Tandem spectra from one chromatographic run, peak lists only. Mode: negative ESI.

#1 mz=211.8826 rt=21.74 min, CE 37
MZ: [211.8829, 126.9051, 94.1528, 73.5100, 72.7203, 72.1102, 72.1069, 66.6924, 58.4918]
rel: [5, 100, 2, 2, 2, 4, 3, 2, 2]

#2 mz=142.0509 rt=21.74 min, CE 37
MZ: [114.0560, 66.0870, 61.0020]
rel: [100, 83, 82]

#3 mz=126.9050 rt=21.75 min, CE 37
MZ: [126.9051]
rel: [100]

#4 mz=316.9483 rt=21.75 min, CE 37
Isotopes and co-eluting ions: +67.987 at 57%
MZ: [241.7167, 126.9053, 112.9859, 72.3168, 62.3364, 51.8038]
rel: [11, 52, 100, 17, 12, 9]

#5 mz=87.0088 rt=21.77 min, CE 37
MZ: [72.2337, 66.8394, 56.8232]
rel: [96, 100, 80]

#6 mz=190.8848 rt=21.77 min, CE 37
MZ: [190.8849, 174.8900, 140.1442, 125.9035]
rel: [100, 39, 4, 4]

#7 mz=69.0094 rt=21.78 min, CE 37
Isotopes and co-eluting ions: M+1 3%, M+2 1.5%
MZ: [69.0094]
rel: [100]

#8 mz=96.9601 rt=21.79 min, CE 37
MZ: [96.9602, 91.1386, 89.1566, 79.9574, 78.9592, 72.7719, 57.1221]
rel: [100, 5, 4, 4, 35, 8, 4]

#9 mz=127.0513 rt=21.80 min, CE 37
MZ: [127.0516, 126.9051]
rel: [1, 100]

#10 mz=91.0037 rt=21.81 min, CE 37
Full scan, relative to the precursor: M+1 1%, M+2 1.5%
MZ: [78.0748, 72.9202, 71.0476, 50.9562]
rel: [89, 100, 84, 85]

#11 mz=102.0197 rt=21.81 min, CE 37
MZ: [94.5298, 71.4372, 56.5254]
rel: [93, 100, 80]

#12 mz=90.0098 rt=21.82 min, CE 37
MZ: [90.0100, 71.4898]
rel: [100, 38]

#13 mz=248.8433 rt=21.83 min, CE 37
MZ: [248.8435, 126.9051, 112.9856, 98.9491]
rel: [19, 12, 6, 100]

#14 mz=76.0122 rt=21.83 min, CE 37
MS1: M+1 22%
MZ: [76.0122, 71.7228, 66.6775, 62.9088, 60.7344, 54.8956]
rel: [100, 14, 14, 16, 13, 14]

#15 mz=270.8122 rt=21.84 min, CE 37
MZ: [126.9052]
rel: [100]

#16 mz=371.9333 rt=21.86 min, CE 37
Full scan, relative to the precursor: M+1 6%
MZ: [126.9051]
rel: [100]

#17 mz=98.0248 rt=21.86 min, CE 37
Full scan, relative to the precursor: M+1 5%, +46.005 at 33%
MZ: [98.0248, 81.1498, 79.8735, 70.4274, 51.7899]
rel: [100, 20, 20, 22, 23]

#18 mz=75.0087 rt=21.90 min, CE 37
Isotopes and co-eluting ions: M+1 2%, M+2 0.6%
MZ: [75.0088, 72.9931]
rel: [100, 7]

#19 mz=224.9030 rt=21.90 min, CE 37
MZ: [224.9037, 181.0600, 126.9050, 100.9460]
rel: [3, 2, 100, 3]

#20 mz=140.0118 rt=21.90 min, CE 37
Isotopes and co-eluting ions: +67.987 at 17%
MZ: [114.0755, 86.1830, 78.9591, 78.3925]
rel: [6, 6, 100, 6]

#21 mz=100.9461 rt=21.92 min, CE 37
MZ: [100.9461, 84.9512]
rel: [100, 4]

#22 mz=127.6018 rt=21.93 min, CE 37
MZ: [71.9463, 71.9429, 61.9658]
rel: [52, 100, 42]

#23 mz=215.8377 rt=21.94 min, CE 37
MZ: [215.8380, 126.9051, 88.0484, 78.0809, 59.9115]
rel: [100, 55, 3, 3, 3]

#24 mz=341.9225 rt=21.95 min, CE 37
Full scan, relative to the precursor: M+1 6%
MZ: [233.3701, 126.9052, 104.9858, 70.6438, 66.8517, 56.4527, 53.9177, 50.1614]
rel: [3, 100, 3, 3, 3, 3, 3, 2]

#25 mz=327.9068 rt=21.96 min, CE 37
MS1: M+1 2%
MZ: [294.0713, 238.0801, 207.0386, 181.0595, 167.0441, 128.0352, 126.9051]
rel: [5, 7, 2, 4, 4, 2, 100]

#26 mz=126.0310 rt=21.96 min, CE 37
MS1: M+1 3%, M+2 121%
MZ: [126.0310, 124.0073, 87.6469, 72.3611, 59.2069, 55.1041, 55.0298]
rel: [100, 18, 19, 29, 18, 16, 24]

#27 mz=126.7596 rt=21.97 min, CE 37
MZ: [126.9051]
rel: [100]

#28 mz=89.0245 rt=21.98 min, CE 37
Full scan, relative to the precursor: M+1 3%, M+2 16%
MZ: [89.0244, 87.0297, 72.5734, 57.3719, 52.3570]
rel: [100, 8, 10, 6, 6]

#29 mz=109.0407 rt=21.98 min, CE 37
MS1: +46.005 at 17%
MZ: [109.0407, 67.0302, 52.1528, 50.4644]
rel: [47, 100, 19, 17]

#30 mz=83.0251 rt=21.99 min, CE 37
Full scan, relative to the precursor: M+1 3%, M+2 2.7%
MZ: [83.0251, 81.3539, 74.3280, 72.0921, 67.4411, 66.5405, 62.2154]
rel: [100, 2, 2, 4, 2, 2, 2]

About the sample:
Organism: Mus musculus
Mass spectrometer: Thermo Q Exactive Plus Orbitrap
Study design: Primary hepatocytes from GLS2 knockout and wild-type mice were compared after a glutamine-free period and 60 min of glutamine resupply. The aim was to find metabolite features altered by GLS2 loss and to test a retention time prediction model for identifying them.
Treatment: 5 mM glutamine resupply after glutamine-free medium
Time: 60 min after glutamine
Genotype: GLS2 knockout
Material: primary hepatocytes
Sample: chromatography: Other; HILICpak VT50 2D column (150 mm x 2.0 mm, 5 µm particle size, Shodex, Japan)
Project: GLS2KO vs WT mouse hepatocytes
